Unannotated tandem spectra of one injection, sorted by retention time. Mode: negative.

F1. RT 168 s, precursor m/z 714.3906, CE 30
peaks = {236.1124: 49, 409.2958: 43, 409.3140: 226, 583.3594: 218, 628.4213: 999, 664.4017: 137, 664.4371: 247, 678.4135: 83}

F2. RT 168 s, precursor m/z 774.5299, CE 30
peaks = {130.8897: 31, 686.3608: 141, 688.3575: 141, 756.4686: 148, 756.4965: 74, 756.5131: 222, 756.5240: 197, 756.5489: 197, 774.5279: 999}

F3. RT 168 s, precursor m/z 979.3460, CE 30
peaks = {694.6891: 999, 730.0223: 768}

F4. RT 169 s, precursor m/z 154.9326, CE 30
peaks = {59.0153: 999}

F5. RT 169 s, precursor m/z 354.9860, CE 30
peaks = {41.0162: 89, 41.9991: 135, 105.0457: 213, 112.0886: 293, 140.9704: 144, 155.0963: 410, 208.1214: 999}

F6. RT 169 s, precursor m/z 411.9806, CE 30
peaks = {142.9747: 95, 195.9710: 222, 203.0929: 226, 247.0764: 999, 332.1631: 290, 376.1316: 308}

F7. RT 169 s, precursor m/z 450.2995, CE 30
peaks = {78.9607: 127, 140.0101: 34, 196.0397: 80, 253.2489: 136, 389.2518: 225, 450.3039: 999}

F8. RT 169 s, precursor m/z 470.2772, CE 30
peaks = {134.0732: 999, 140.9474: 410, 207.0688: 248, 255.2295: 827, 255.2425: 827}

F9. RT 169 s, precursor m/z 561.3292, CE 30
peaks = {436.2829: 999, 509.3466: 341, 516.3146: 286, 523.2585: 288, 525.2500: 58, 525.2743: 58, 534.3287: 145, 561.3320: 60}

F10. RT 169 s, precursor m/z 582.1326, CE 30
peaks = {57.9763: 66, 86.0232: 54, 101.0193: 78, 120.0113: 21, 124.0397: 604, 129.0110: 738, 158.0252: 414, 159.0523: 122, 173.0036: 421, 178.9924: 52, 178.9987: 78, 193.0480: 189, 206.9828: 209, 206.9940: 237, 249.0823: 122, 275.0981: 129, 283.0811: 147, 290.0931: 132, 408.1232: 999, 495.1685: 237, 508.3307: 66, 508.3437: 437, 522.2417: 133, 524.2672: 44, 582.1407: 140}

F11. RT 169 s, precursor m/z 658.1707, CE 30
peaks = {140.0123: 10, 518.1725: 14, 518.1898: 37, 519.1813: 9, 520.1974: 64, 546.1602: 30, 546.1839: 96, 546.2194: 9, 547.1791: 12, 548.1709: 6, 548.1961: 30, 562.1585: 18, 578.2045: 125, 578.2313: 15, 590.1557: 70, 590.1782: 77, 622.2017: 117, 658.1714: 999}

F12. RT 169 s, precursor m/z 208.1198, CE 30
peaks = {208.1465: 999}

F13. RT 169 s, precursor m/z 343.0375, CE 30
peaks = {59.0120: 241, 201.0253: 999}

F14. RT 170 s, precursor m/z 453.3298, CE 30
peaks = {145.0612: 999, 187.0712: 284, 453.3339: 994}

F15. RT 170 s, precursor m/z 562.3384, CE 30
peaks = {143.0714: 451, 436.2921: 166, 437.2789: 539, 437.2966: 249, 516.3099: 270, 524.2445: 999, 526.2528: 728, 527.2502: 683, 527.2780: 182, 535.3071: 275, 535.3250: 92}

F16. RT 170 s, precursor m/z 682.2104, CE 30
peaks = {72.9424: 29, 365.3389: 65, 409.3152: 416, 410.3048: 139, 411.3180: 104, 412.3170: 70, 546.1620: 40, 546.1886: 520, 551.2258: 121, 562.1935: 163, 578.2135: 927, 590.1730: 999, 628.4183: 129, 628.4500: 129, 630.4114: 129, 630.4327: 624}

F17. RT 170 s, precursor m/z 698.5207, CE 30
peaks = {648.4459: 82, 698.5257: 999}

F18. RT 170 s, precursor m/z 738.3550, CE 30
peaks = {94.9276: 42, 570.2883: 122, 584.2986: 134, 658.3488: 66, 688.3965: 45, 688.4361: 999}

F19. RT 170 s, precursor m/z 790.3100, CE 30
peaks = {146.8683: 999, 678.1119: 911, 740.3097: 408}

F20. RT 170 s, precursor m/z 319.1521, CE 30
peaks = {41.9996: 999}

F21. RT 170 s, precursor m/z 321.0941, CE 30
peaks = {46.9962: 999}

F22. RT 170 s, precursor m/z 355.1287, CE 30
peaks = {41.9992: 234, 70.9475: 380, 87.9807: 113, 89.9675: 114, 105.0432: 185, 112.0866: 319, 123.9525: 67, 140.9739: 751, 142.9708: 612, 144.8740: 109, 144.9734: 218, 155.0926: 225, 166.0963: 155, 208.1159: 999, 208.1247: 695}

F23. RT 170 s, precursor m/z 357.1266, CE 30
peaks = {41.9981: 361, 59.0146: 342, 70.9463: 375, 89.9682: 528, 108.9210: 349, 112.0858: 236, 125.9507: 562, 140.9761: 529, 142.9739: 999, 155.0892: 416, 193.9832: 776, 208.1223: 161, 273.0851: 184}

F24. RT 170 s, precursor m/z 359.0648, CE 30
peaks = {59.0137: 309, 85.0356: 619, 142.9688: 321, 144.9708: 485, 146.9715: 325, 154.0432: 999, 166.0185: 691, 216.9981: 395}

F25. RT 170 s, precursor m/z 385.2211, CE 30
peaks = {124.0408: 999}

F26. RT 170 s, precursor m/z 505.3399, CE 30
peaks = {152.9878: 40, 237.0670: 50, 267.2679: 67, 403.2569: 65, 403.2830: 33, 505.3425: 999}

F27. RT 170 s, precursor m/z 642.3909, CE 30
peaks = {130.8885: 50, 143.0687: 31, 195.9818: 37, 555.0908: 62, 592.3995: 999, 592.4426: 202, 604.1116: 32, 606.0975: 43}

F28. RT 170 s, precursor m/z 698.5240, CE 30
peaks = {181.0449: 13, 642.4993: 16, 698.5286: 999}

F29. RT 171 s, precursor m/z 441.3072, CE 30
peaks = {142.9680: 172, 436.2873: 999}

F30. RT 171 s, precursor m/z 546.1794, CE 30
peaks = {154.9010: 96, 193.9832: 108, 197.9661: 72, 218.1015: 304, 283.2387: 173, 283.2516: 130, 303.9746: 90, 327.2318: 536, 485.1324: 57, 494.3453: 973, 494.3611: 999, 496.3643: 229, 510.2090: 378}

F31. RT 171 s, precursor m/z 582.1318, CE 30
peaks = {57.9740: 99, 101.0176: 228, 120.0110: 95, 124.0400: 541, 129.0136: 368, 158.0254: 462, 159.0559: 109, 173.0016: 455, 206.9892: 62, 283.0651: 36, 283.2681: 273, 283.2773: 73, 307.2534: 38, 408.1403: 262, 495.1469: 192, 508.3367: 999, 508.3645: 244, 522.2548: 148, 532.3213: 50}

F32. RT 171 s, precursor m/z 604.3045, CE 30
peaks = {327.2252: 220, 329.2489: 220, 552.3145: 999, 554.3043: 143}

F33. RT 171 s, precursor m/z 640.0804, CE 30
peaks = {130.8845: 103, 144.8734: 216, 365.3470: 172, 553.0907: 528, 604.0868: 331, 604.1115: 496, 612.0717: 999}

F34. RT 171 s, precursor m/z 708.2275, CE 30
peaks = {146.8672: 999, 620.2698: 89, 658.2419: 919}

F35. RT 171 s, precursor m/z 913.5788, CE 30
peaks = {913.5819: 999, 913.6530: 29}

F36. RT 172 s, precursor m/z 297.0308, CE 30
peaks = {57.9767: 216, 138.0149: 999, 150.0195: 521, 154.9360: 794}

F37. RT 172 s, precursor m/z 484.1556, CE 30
peaks = {43.0011: 41, 59.0140: 145, 174.0293: 999, 220.0682: 94, 220.0783: 421, 264.0655: 974, 322.0003: 566, 448.2500: 267}

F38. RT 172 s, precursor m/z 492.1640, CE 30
peaks = {140.0110: 233, 144.9640: 118, 156.1017: 123, 168.0598: 191, 201.0840: 139, 210.1445: 285, 236.0773: 302, 236.0984: 151, 255.0947: 235, 255.1067: 471, 270.1284: 566, 313.1303: 261, 413.1759: 999, 413.1965: 300, 431.2972: 204, 438.1766: 309, 456.1830: 263}

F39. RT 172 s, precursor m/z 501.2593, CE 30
peaks = {189.0620: 321, 303.2398: 407, 383.1929: 915, 457.2299: 999, 465.0060: 336, 492.3606: 519}

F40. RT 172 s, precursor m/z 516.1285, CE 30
peaks = {148.0099: 75, 193.9785: 23, 195.9777: 39, 230.0682: 32, 466.3262: 999}

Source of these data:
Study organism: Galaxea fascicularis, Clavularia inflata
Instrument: ABI Sciex 6600 TripleTOF
This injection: method: HILIC, negative mode; treatment: control (27 °C); time: 72 h; material: whole coral holobiont; chromatography: HILIC; ACQUITY UPLC BEH Amide (100 x 2.1mm,1.7um)
Title: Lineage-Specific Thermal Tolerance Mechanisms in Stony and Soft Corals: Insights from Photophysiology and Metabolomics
